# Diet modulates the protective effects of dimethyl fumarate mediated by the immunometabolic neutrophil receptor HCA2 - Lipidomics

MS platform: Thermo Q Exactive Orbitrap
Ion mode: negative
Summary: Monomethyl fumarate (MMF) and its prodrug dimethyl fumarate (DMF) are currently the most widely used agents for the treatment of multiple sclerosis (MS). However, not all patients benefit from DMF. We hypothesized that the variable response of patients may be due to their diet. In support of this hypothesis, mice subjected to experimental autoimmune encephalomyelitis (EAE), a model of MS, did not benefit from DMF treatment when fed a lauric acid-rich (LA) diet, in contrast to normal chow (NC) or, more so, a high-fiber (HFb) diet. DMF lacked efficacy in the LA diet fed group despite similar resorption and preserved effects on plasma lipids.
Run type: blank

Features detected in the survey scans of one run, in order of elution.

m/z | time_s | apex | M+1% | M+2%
665.844 | 1341 | 1.4e4 | - | -
597.135 | 1341 | 1.3e4 | - | -
952.804 | 1342 | 1.7e4 | - | -
1141.037 | 1342 | 1.4e4 | - | -
1206.770 | 1343 | 1.9e4 | - | -
606.898 | 1343 | 1.7e4 | - | -
1101.799 | 1343 | 1.6e4 | - | -
796.343 | 1343 | 1.4e4 | - | -
1042.801 | 1345 | 1.9e4 | - | -
842.358 | 1345 | 1.5e4 | - | -
1166.792 | 1345 | 1.5e4 | - | -
902.897 | 1345 | 1.4e4 | - | -
895.036 | 1346 | 2.6e4 | - | -
770.093 | 1346 | 2.3e4 | - | -
972.862 | 1346 | 1.9e4 | - | -
1073.813 | 1346 | 1.8e4 | - | -
1139.759 | 1346 | 1.8e4 | - | -
604.872 | 1346 | 1.7e4 | - | -
1069.802 | 1346 | 1.7e4 | - | -
1210.990 | 1346 | 1.6e4 | - | -
456.910 | 1346 | 1.4e4 | - | -
889.883 | 1346 | 1.1e4 | - | -
1025.805 | 1347 | 2.1e4 | - | -
883.102 | 1347 | 1.5e4 | - | -
846.872 | 1347 | 1.4e4 | - | -
785.833 | 1347 | 1.3e4 | - | -
647.130 | 1349 | 2.4e4 | - | -
993.805 | 1349 | 2.1e4 | - | -
789.845 | 1349 | 1.3e4 | - | -
925.818 | 1349 | 1.2e4 | - | -
1307.117 | 1350 | 2.3e4 | - | -
1127.901 | 1350 | 1.9e4 | - | -
854.614 | 1350 | 1.7e4 | - | -
923.059 | 1350 | 1.7e4 | - | -
1177.014 | 1350 | 1.5e4 | - | -
1182.959 | 1351 | 2.0e4 | 96 | -
1137.928 | 1351 | 1.9e4 | - | -
1084.813 | 1351 | 1.7e4 | - | -
970.883 | 1351 | 1.6e4 | - | -
639.858 | 1353 | 1.2e4 | - | -
1058.771 | 1354 | 2.2e4 | - | -
1005.827 | 1354 | 2.0e4 | - | -
306.919 | 1354 | 1.9e4 | - | -
729.862 | 1354 | 1.6e4 | - | -
760.491 | 1354 | 1.6e4 | - | -
1028.789 | 1354 | 1.5e4 | - | -
1034.804 | 1355 | 2.3e4 | - | -
1274.756 | 1355 | 2.3e4 | - | -
1046.322 | 1355 | 2.1e4 | - | -
881.828 | 1355 | 2.1e4 | - | -
865.840 | 1355 | 1.9e4 | - | -
1055.785 | 1355 | 1.4e4 | - | -
910.348 | 1355 | 1.4e4 | - | -
1168.784 | 1355 | 1.1e4 | - | -
409.312 | 1357 | 2.1e4 | - | -
960.799 | 1357 | 2.1e4 | - | -
702.105 | 1357 | 2.1e4 | - | -
1127.013 | 1357 | 1.6e4 | - | -
1299.776 | 1358 | 2.6e4 | - | -
748.839 | 1358 | 2.3e4 | - | -
1109.027 | 1358 | 2.2e4 | - | -
1279.085 | 1358 | 2.1e4 | - | -
952.802 | 1358 | 1.9e4 | - | -
597.135 | 1358 | 1.6e4 | - | -
265.148 | 1360 | 2.7e4 | - | -
933.827 | 1360 | 2.5e4 | - | -
796.931 | 1360 | 2.0e4 | - | -
1015.819 | 1360 | 1.7e4 | - | -
1059.034 | 1360 | 1.4e4 | - | -
980.327 | 1360 | 1.1e4 | - | -
1205.776 | 1361 | 2.5e4 | - | -
1001.812 | 1361 | 2.4e4 | - | -
1112.825 | 1361 | 2.3e4 | - | -
793.363 | 1361 | 2.0e4 | - | -
1178.776 | 1361 | 1.7e4 | - | -
502.850 | 1361 | 1.5e4 | - | -
999.319 | 1361 | 1.4e4 | - | -
965.822 | 1362 | 2.1e4 | - | -
1108.893 | 1362 | 1.8e4 | - | -
922.796 | 1362 | 1.8e4 | - | -
1260.744 | 1362 | 1.6e4 | - | -
740.377 | 1362 | 1.5e4 | - | -
1114.738 | 1362 | 1.4e4 | - | -
733.834 | 1362 | 1.2e4 | - | -
957.818 | 1363 | 2.6e4 | - | -
1126.898 | 1363 | 2.1e4 | - | -
1073.813 | 1363 | 1.8e4 | - | -
900.841 | 1363 | 1.6e4 | - | -
1019.076 | 1363 | 1.4e4 | - | -
733.875 | 1365 | 2.4e4 | - | -
1033.810 | 1365 | 2.3e4 | - | -
1472.736 | 1365 | 2.1e4 | - | -
767.363 | 1365 | 2.0e4 | - | -
944.854 | 1365 | 1.8e4 | - | -
1098.804 | 1365 | 1.7e4 | - | -
1137.929 | 1365 | 1.7e4 | - | -
1134.794 | 1366 | 2.8e4 | - | -
986.879 | 1366 | 2.2e4 | - | -
1084.815 | 1366 | 1.7e4 | - | -
1269.777 | 1368 | 2.5e4 | - | -
